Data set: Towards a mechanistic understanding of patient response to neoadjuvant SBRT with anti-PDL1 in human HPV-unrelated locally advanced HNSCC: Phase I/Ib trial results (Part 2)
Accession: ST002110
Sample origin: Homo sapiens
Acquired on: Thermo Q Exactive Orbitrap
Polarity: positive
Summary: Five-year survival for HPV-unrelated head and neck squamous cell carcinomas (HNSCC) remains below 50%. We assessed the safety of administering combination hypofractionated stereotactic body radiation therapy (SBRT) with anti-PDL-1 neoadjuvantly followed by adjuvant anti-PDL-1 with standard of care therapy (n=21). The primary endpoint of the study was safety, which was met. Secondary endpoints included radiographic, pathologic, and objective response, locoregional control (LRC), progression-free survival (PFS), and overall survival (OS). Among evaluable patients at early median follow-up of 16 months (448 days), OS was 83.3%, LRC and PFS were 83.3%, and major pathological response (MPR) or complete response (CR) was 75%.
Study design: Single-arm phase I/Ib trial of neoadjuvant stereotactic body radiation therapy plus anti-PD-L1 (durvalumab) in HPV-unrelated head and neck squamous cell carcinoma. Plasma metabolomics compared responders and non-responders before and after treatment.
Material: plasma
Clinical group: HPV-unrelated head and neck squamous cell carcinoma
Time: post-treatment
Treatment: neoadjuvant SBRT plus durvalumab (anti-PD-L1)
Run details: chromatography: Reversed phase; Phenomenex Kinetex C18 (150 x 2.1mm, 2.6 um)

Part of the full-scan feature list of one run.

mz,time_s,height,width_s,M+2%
503.215,111,8.9e4,1,-
194.154,111,6.2e4,2,-
285.037,112,3.1e5,2,-
291.195,112,2.3e5,3,-
186.558,112,2.0e5,2,-
242.011,112,1.9e5,2,-
380.255,112,1.6e5,4,-
95.060,112,1.3e5,8,-
391.138,112,1.0e5,3,-
125.096,112,8.2e4,5,-
315.143,112,3.4e5,2,-
750.452,112,3.1e5,2,-
227.127,112,2.3e5,2,-
371.110,112,1.5e5,3,-
360.274,112,1.4e5,2,-
223.169,112,8.8e4,2,-
850.468,112,3.9e5,2,-
345.227,112,3.8e5,3,-
209.117,112,3.2e5,3,-
81.045,112,2.7e5,11,-
392.698,112,2.7e5,2,-
393.199,112,2.6e5,2,-
303.180,112,2.6e5,2,-
112.520,112,1.8e5,3,-
199.169,112,1.7e5,3,-
120.025,112,1.2e5,4,-
267.120,112,1.1e5,1,-
227.010,112,1.1e5,3,-
507.233,112,1.0e5,2,-
71.072,112,5.2e4,5,-
524.299,113,2.9e5,3,-
367.209,113,2.3e5,4,-
525.329,113,2.2e5,2,-
174.957,113,1.5e5,3,-
523.298,113,1.4e5,3,-
175.954,113,1.1e5,3,-
145.122,113,9.8e4,4,-
126.972,113,5.3e4,3,-
599.262,113,5.2e4,2,-
298.145,113,2.5e5,3,-
112.021,113,2.5e5,5,-
340.248,113,1.7e5,2,-
301.164,113,1.1e5,1,-
178.991,113,8.3e4,5,-
98.096,113,6.9e4,2,-
224.011,113,4.8e4,2,-
247.154,113,1.9e5,2,-
306.151,113,1.5e5,2,-
207.102,113,1.0e5,3,-
239.127,113,9.7e4,2,-
130.522,113,7.4e4,4,-
98.079,113,6.1e4,5,-
160.984,113,5.6e4,5,-
112.967,113,4.4e4,2,-
86.096,114,4.0e5,4,-
524.799,114,2.8e5,3,-
185.096,114,2.1e5,2,-
318.657,114,2.0e5,3,-
107.070,114,2.0e5,2,-
456.331,114,1.7e5,1,-
231.101,114,1.2e5,2,-
217.979,114,1.0e5,3,-
269.136,114,9.1e4,1,-
235.132,114,9.1e4,1,-
98.014,114,9.0e4,4,-
104.107,114,8.6e4,6,-
138.995,114,8.2e4,3,-
218.978,114,7.8e4,4,-
234.112,114,7.5e4,2,-
116.962,114,6.8e4,3,-
212.164,114,6.4e4,2,-
166.026,114,6.0e4,3,-
287.148,114,5.2e4,2,-
108.023,114,4.9e4,4,-
165.983,114,4.5e4,3,-
317.660,114,4.1e5,3,-
291.180,114,3.9e5,2,-
886.528,114,3.6e5,2,-
362.116,114,2.9e5,1,-
254.138,114,2.6e5,1,-
386.289,114,2.6e5,2,-
109.101,114,2.4e5,2,-
366.263,114,2.4e5,2,-
115.086,114,1.7e5,2,-
314.069,114,1.6e5,3,-
357.278,114,1.4e5,2,-
185.114,114,1.4e5,2,-
172.956,114,1.3e5,2,-
295.648,114,9.8e4,2,-
213.983,114,9.1e4,3,-
181.988,114,9.0e4,3,-
104.105,114,8.6e4,5,-
588.235,114,7.9e4,3,-
772.465,114,7.6e4,4,-
140.991,114,7.1e4,3,-
247.166,114,6.5e4,2,-
133.530,114,6.5e4,5,-
172.975,114,6.4e4,3,-
590.233,114,5.9e4,2,-
130.086,114,5.8e4,2,-
158.992,114,5.6e4,2,-
180.159,114,5.5e4,2,-
237.872,114,4.9e4,3,-
95.085,114,4.6e4,2,-
101.071,114,3.9e5,9,-
301.284,114,3.7e5,1,-
179.107,114,2.7e5,2,-
74.096,114,2.1e5,9,-
236.112,114,2.1e5,2,-
318.300,114,2.0e5,1,-
701.558,114,1.9e5,5,-
264.268,114,1.8e5,1,-
482.324,114,1.8e5,4,-
186.131,114,1.8e5,5,-
429.151,114,1.7e5,1,-
89.059,114,1.4e5,2,-
305.159,114,1.3e5,1,-
705.582,114,1.3e5,11,-
127.112,114,1.3e5,5,-
102.066,114,1.2e5,5,-
675.543,114,1.2e5,6,-
125.000,114,1.1e5,3,-
285.290,114,1.0e5,1,-
814.686,114,1.0e5,4,-
139.112,114,9.4e4,2,-
157.122,114,8.5e4,2,-
86.060,114,7.4e4,5,-
732.553,114,7.1e4,5,-
122.096,114,6.6e4,5,-
209.013,114,6.3e4,5,-
136.062,114,6.1e4,4,-
89.069,114,5.5e4,5,-
161.096,114,5.4e4,4,-
171.138,114,5.4e4,4,-
155.994,114,5.4e4,3,-
182.012,114,4.9e4,4,-
135.080,114,4.9e4,2,-
136.112,114,4.2e4,4,-
760.638,114,4.1e4,7,-
290.268,115,3.3e5,1,-
159.065,115,2.3e5,1,-
121.966,115,1.2e5,5,-
689.558,115,1.1e5,4,-
401.264,115,6.4e4,4,-
148.987,115,4.3e4,3,-
417.105,115,3.9e5,2,-
129.054,115,3.8e5,2,-
743.345,115,3.5e5,1,-
856.517,115,3.3e5,2,-
418.102,115,3.1e5,2,-
183.078,115,2.7e5,2,-
111.044,115,2.4e5,2,-
738.390,115,2.1e5,1,-
399.141,115,1.4e5,1,-
415.104,115,1.2e5,1,-
419.100,115,1.2e5,1,-
69.070,115,1.2e5,2,-
225.159,115,1.1e5,2,-
646.415,115,1.0e5,2,-
325.164,115,1.0e5,1,-
392.279,115,8.8e4,2,-
132.056,115,8.5e4,6,-
242.175,115,8.2e4,2,-
200.164,115,8.0e4,2,-
367.193,115,8.0e4,1,-
132.102,115,3.0e4,3,-
142.123,116,2.8e5,2,-
904.515,116,2.4e5,1,-
882.533,116,1.3e5,1,-
356.279,116,1.1e5,1,-
267.135,116,8.8e4,2,-
129.127,116,2.1e5,2,-
223.133,116,1.4e5,2,-
537.806,116,7.3e4,2,-
243.159,116,7.2e4,2,-
111.117,116,6.8e4,2,-
257.226,116,6.3e4,2,-
288.641,116,5.1e4,3,-
757.622,116,5.0e4,2,-
706.588,116,4.1e4,3,-
129.958,116,4.0e4,3,-
98.096,116,3.8e4,3,-
92.037,116,3.4e4,2,-
85.061,116,3.3e4,4,-
85.078,116,3.0e4,4,-
147.977,116,4.0e5,5,-
226.180,116,3.5e5,2,-
381.167,116,3.2e5,2,-
244.190,116,3.2e5,2,-
782.569,116,2.7e5,8,-
290.140,116,2.2e5,2,-
255.206,116,1.5e5,2,-
289.641,116,1.5e5,2,-
398.194,116,1.3e5,1,-
426.224,116,1.2e5,1,-
275.038,116,6.7e4,2,-
265.143,116,5.8e4,2,-
756.553,116,5.5e4,2,-
311.152,116,4.9e4,2,-
235.132,116,4.5e4,2,-
